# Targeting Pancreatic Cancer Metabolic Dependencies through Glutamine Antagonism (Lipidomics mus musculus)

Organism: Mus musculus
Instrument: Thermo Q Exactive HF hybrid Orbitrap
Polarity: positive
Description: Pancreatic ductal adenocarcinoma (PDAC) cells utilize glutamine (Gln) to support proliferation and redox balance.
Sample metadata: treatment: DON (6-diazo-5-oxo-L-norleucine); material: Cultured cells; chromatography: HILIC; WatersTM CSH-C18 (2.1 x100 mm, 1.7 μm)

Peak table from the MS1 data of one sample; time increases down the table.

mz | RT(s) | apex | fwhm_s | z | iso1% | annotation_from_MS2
836.769 | 1093 | 4.2e5 | 6 | - | - |
690.618 | 1093 | 2.9e5 | 6 | 1 | 47 |
929.827 | 1093 | 2.6e5 | 8 | 1 | 59 |
926.815 | 1093 | 2.3e5 | 13 | 1 | 70 |
806.759 | 1094 | 1.5e6 | 8 | 1 | 58 |
780.743 | 1094 | 9.8e5 | 6 | 1 | 54 |
847.785 | 1094 | 8.3e5 | 8 | 1 | 60 |
535.508 | 1094 | 2.5e5 | 8 | 1 | 46 |
832.775 | 1095 | 8.5e5 | 10 | 1 | 59 |
873.801 | 1095 | 5.0e5 | 8 | 1 | 54 |
934.821 | 1097 | 3.3e5 | 5 | 1 | 71 |
975.848 | 1097 | 2.3e5 | 5 | 1 | 60 |
908.805 | 1098 | 8.8e5 | 5 | 1 | 70 |
949.832 | 1098 | 5.1e5 | 5 | 1 | 67 |
876.801 | 1101 | 7.5e6 | 6 | 1 | 61 | TG 52:2, C55H102O6 [M+NH4]+
902.816 | 1101 | 6.1e6 | 6 | 1 | 64 | TG 54:3, C57H104O6 [M+NH4]+
917.826 | 1101 | 3.0e6 | 6 | 1 | 59 |
943.842 | 1101 | 2.3e6 | 6 | 1 | 64 |
946.878 | 1101 | 7.2e5 | 6 | 1 | 59 |
881.755 | 1101 | 6.8e5 | 6 | 1 | 60 |
960.894 | 1101 | 6.1e5 | 6 | 1 | 75 |
907.771 | 1101 | 5.5e5 | 6 | 1 | 70 |
972.894 | 1101 | 5.1e5 | 6 | 1 | 76 |
986.909 | 1101 | 4.2e5 | 6 | 1 | 74 |
855.740 | 1101 | 2.6e5 | 7 | 1 | 56 |
850.785 | 1102 | 3.0e6 | 6 | 1 | 60 |
369.351 | 1102 | 1.5e6 | 7 | 1 | 33 |
891.811 | 1102 | 1.1e6 | 6 | 1 | 57 |
824.769 | 1102 | 8.4e5 | 6 | 1 | 52 |
928.831 | 1102 | 4.9e5 | 7 | 1 | 63 |
640.602 | 1102 | 4.2e5 | 6 | 1 | 50 |
858.790 | 1102 | 3.5e5 | 16 | 1 | 59 |
820.774 | 1102 | 3.1e5 | 7 | - | - |
865.796 | 1102 | 3.1e5 | 6 | 1 | 50 |
920.862 | 1102 | 2.9e5 | 6 | 1 | 74 |
934.878 | 1102 | 2.7e5 | 6 | 1 | 59 |
910.821 | 1104 | 8.6e5 | 6 | 1 | 65 |
666.618 | 1104 | 5.5e5 | 6 | 1 | 43 |
951.847 | 1104 | 4.3e5 | 6 | 1 | 74 |
884.805 | 1105 | 5.9e5 | 8 | 1 | 67 |
924.858 | 1105 | 4.4e5 | 5 | 1 | 60 |
925.832 | 1105 | 3.6e5 | 7 | 1 | 55 |
890.816 | 1109 | 3.5e5 | 7 | - | - |
834.790 | 1110 | 4.0e6 | 7 | 1 | 63 |
808.774 | 1110 | 2.2e6 | 7 | 1 | 58 |
875.816 | 1110 | 2.0e6 | 7 | 1 | 63 |
860.805 | 1110 | 1.6e6 | 7 | 1 | 64 |
849.800 | 1110 | 1.1e6 | 7 | 1 | 64 |
901.832 | 1110 | 8.1e5 | 8 | 1 | 59 |
904.867 | 1110 | 5.0e5 | 6 | 1 | 69 |
839.745 | 1110 | 4.9e5 | 7 | 1 | 52 |
535.508 | 1110 | 4.4e5 | 7 | 1 | 39 |
918.883 | 1110 | 4.2e5 | 7 | 1 | 68 |
878.852 | 1110 | 3.2e5 | 7 | 1 | 65 |
813.729 | 1110 | 2.6e5 | 7 | 1 | 57 |
892.868 | 1110 | 2.4e5 | 7 | 1 | 70 |
589.554 | 1110 | 2.3e5 | 7 | 1 | 41 |
782.759 | 1112 | 4.1e5 | 5 | 1 | 54 |
563.539 | 1112 | 3.9e5 | 7 | 1 | 41 |
886.821 | 1113 | 3.5e5 | 15 | 1 | 65 |
930.847 | 1116 | 9.0e5 | 6 | 1 | 70 |
971.873 | 1116 | 2.9e5 | 6 | 1 | 76 |
904.832 | 1117 | 1.8e6 | 5 | 1 | 63 | TG 54:2, C57H106O6 [M+NH4]+
945.858 | 1117 | 6.4e5 | 5 | 1 | 65 |
909.787 | 1117 | 2.5e5 | 5 | 1 | 62 |
878.816 | 1118 | 9.1e5 | 5 | 1 | 60 |
848.806 | 1118 | 4.6e5 | 8 | - | - |
919.842 | 1118 | 3.1e5 | 5 | 1 | 61 |
852.800 | 1118 | 2.8e5 | 6 | 1 | 62 |
912.836 | 1118 | 2.4e5 | 11 | 1 | 76 |
822.790 | 1119 | 2.7e5 | 6 | - | - |
369.351 | 1122 | 1.1e7 | 5 | 1 | 29 | C27H45+
675.677 | 1122 | 3.8e6 | 5 | 1 | 51 |
680.632 | 1122 | 7.0e5 | 5 | 1 | 45 |
716.703 | 1122 | 6.5e5 | 5 | 1 | 49 |
1333.319 | 1122 | 6.4e5 | 5 | 1 | 97 |
1338.275 | 1122 | 4.6e5 | 5 | 1 | 96 |
674.671 | 1122 | 2.3e5 | 5 | - | - |
668.633 | 1124 | 1.8e6 | 6 | 1 | 49 | CE 18:1, C45H78O2 [M+NH4]+
673.588 | 1124 | 4.0e5 | 6 | 1 | 49 |
709.659 | 1124 | 3.2e5 | 6 | 1 | 46 |
888.836 | 1125 | 1.5e6 | 7 | 1 | 67 |
929.863 | 1125 | 6.1e5 | 7 | 1 | 59 |
589.554 | 1125 | 3.7e5 | 6 | 1 | 47 |
862.821 | 1127 | 4.2e6 | 7 | 1 | 63 |
836.806 | 1127 | 2.6e6 | 6 | 1 | 57 |
903.847 | 1127 | 1.9e6 | 6 | 1 | 63 |
877.832 | 1127 | 1.1e6 | 7 | 1 | 63 |
563.539 | 1127 | 8.1e5 | 6 | 1 | 40 |
867.776 | 1127 | 5.9e5 | 6 | 1 | 56 |
932.898 | 1127 | 4.9e5 | 7 | 1 | 67 |
946.914 | 1127 | 4.3e5 | 7 | 1 | 71 |
920.899 | 1127 | 3.2e5 | 6 | 1 | 57 |
906.883 | 1127 | 3.1e5 | 6 | 1 | 74 |
841.761 | 1127 | 3.1e5 | 7 | 1 | 62 |
810.790 | 1128 | 4.3e5 | 6 | 1 | 58 |
537.523 | 1128 | 2.9e5 | 6 | 1 | 36 |
932.863 | 1132 | 3.3e5 | 5 | 1 | 64 |
906.848 | 1133 | 2.5e5 | 5 | 1 | 65 |
890.853 | 1141 | 7.2e5 | 7 | 1 | 61 |
864.838 | 1141 | 5.7e5 | 5 | 1 | 61 |
931.880 | 1141 | 2.9e5 | 7 | 1 | 63 |
905.864 | 1141 | 2.3e5 | 7 | 1 | 65 |
533.885 | 1150 | 6.0e5 | 8 | 1 | 25 |
537.879 | 1151 | 9.8e5 | 8 | 1 | 19 |
554.906 | 1151 | 3.9e5 | 9 | 1 | 16 |
523.864 | 1151 | 2.7e5 | 8 | 1 | 15 |
550.912 | 1153 | 2.5e5 | 7 | 1 | 23 |
360.839 | 1161 | 6.3e5 | 11 | 1 | 6 |
405.837 | 1161 | 2.5e5 | 12 | 1 | 24 |
391.821 | 1161 | 2.3e5 | 11 | 1 | 7 |
360.274 | 1175 | 3.6e5 | 6 | - | - |
363.285 | 1175 | 3.6e5 | 6 | - | - |
351.285 | 1175 | 3.5e5 | 5 | - | - |
362.253 | 1175 | 3.5e5 | 6 | - | - |
364.269 | 1175 | 3.4e5 | 5 | - | - |
377.264 | 1175 | 3.1e5 | 6 | - | - |
376.269 | 1175 | 3.1e5 | 5 | - | - |
359.290 | 1175 | 2.8e5 | 6 | - | - |
377.301 | 1175 | 2.8e5 | 6 | - | - |
352.269 | 1175 | 2.8e5 | 5 | - | - |
378.285 | 1175 | 2.7e5 | 5 | - | - |
363.249 | 1175 | 2.6e5 | 5 | - | - |
379.280 | 1175 | 2.5e5 | 6 | - | - |
366.285 | 1175 | 2.5e5 | 5 | - | - |
362.290 | 1175 | 2.5e5 | 5 | - | - |
365.264 | 1175 | 2.5e5 | 5 | - | - |
350.254 | 1175 | 2.4e5 | 5 | - | - |
360.238 | 1175 | 2.3e5 | 6 | - | - |
392.300 | 1175 | 2.2e5 | 5 | - | - |
361.269 | 1177 | 5.8e5 | 6 | 1 | 17 |
359.254 | 1177 | 5.5e5 | 5 | 1 | 13 |
375.285 | 1177 | 4.8e5 | 6 | 1 | 21 |
373.269 | 1177 | 4.7e5 | 5 | 1 | 23 |
357.238 | 1177 | 4.3e5 | 5 | 1 | 15 |
357.275 | 1177 | 4.0e5 | 5 | 1 | 18 |
387.285 | 1177 | 3.9e5 | 5 | 1 | 18 |
389.264 | 1177 | 3.8e5 | 5 | - | - |
403.280 | 1177 | 3.7e5 | 5 | - | - |
385.270 | 1177 | 3.6e5 | 5 | - | - |
358.270 | 1177 | 3.6e5 | 5 | - | - |
371.254 | 1177 | 3.4e5 | 5 | - | - |
355.259 | 1177 | 3.3e5 | 5 | - | - |
389.301 | 1177 | 3.1e5 | 6 | - | - |
405.296 | 1177 | 3.1e5 | 6 | - | - |
401.301 | 1177 | 3.0e5 | 5 | - | - |
375.249 | 1177 | 3.0e5 | 6 | - | - |
370.270 | 1177 | 3.0e5 | 5 | - | - |
372.285 | 1177 | 3.0e5 | 5 | - | - |
391.279 | 1177 | 2.9e5 | 6 | - | - |
358.259 | 1177 | 2.9e5 | 6 | 1 | 30 |
388.280 | 1177 | 2.8e5 | 5 | - | - |
356.254 | 1177 | 2.8e5 | 5 | - | - |
387.249 | 1177 | 2.7e5 | 5 | - | - |
415.280 | 1177 | 2.7e5 | 5 | - | - |
390.285 | 1177 | 2.7e5 | 6 | - | - |
417.296 | 1177 | 2.7e5 | 6 | - | - |
369.275 | 1177 | 2.6e5 | 5 | - | - |
374.254 | 1177 | 2.6e5 | 6 | - | - |
360.249 | 1177 | 2.6e5 | 5 | - | - |
386.265 | 1177 | 2.6e5 | 5 | - | - |
402.296 | 1177 | 2.6e5 | 5 | - | - |
361.233 | 1177 | 2.6e5 | 6 | - | - |
373.233 | 1177 | 2.5e5 | 6 | - | - |
372.249 | 1177 | 2.5e5 | 5 | - | - |
399.285 | 1177 | 2.5e5 | 5 | - | - |
374.265 | 1177 | 2.5e5 | 5 | - | - |
393.296 | 1177 | 2.4e5 | 6 | - | - |
360.285 | 1177 | 2.4e5 | 5 | - | - |
371.290 | 1177 | 2.4e5 | 5 | - | - |
401.264 | 1177 | 2.4e5 | 6 | - | - |
356.243 | 1177 | 2.3e5 | 6 | - | - |
400.280 | 1177 | 2.3e5 | 5 | - | - |
372.274 | 1177 | 2.3e5 | 6 | - | - |
431.311 | 1177 | 2.2e5 | 5 | - | - |
388.269 | 1177 | 2.2e5 | 6 | - | - |
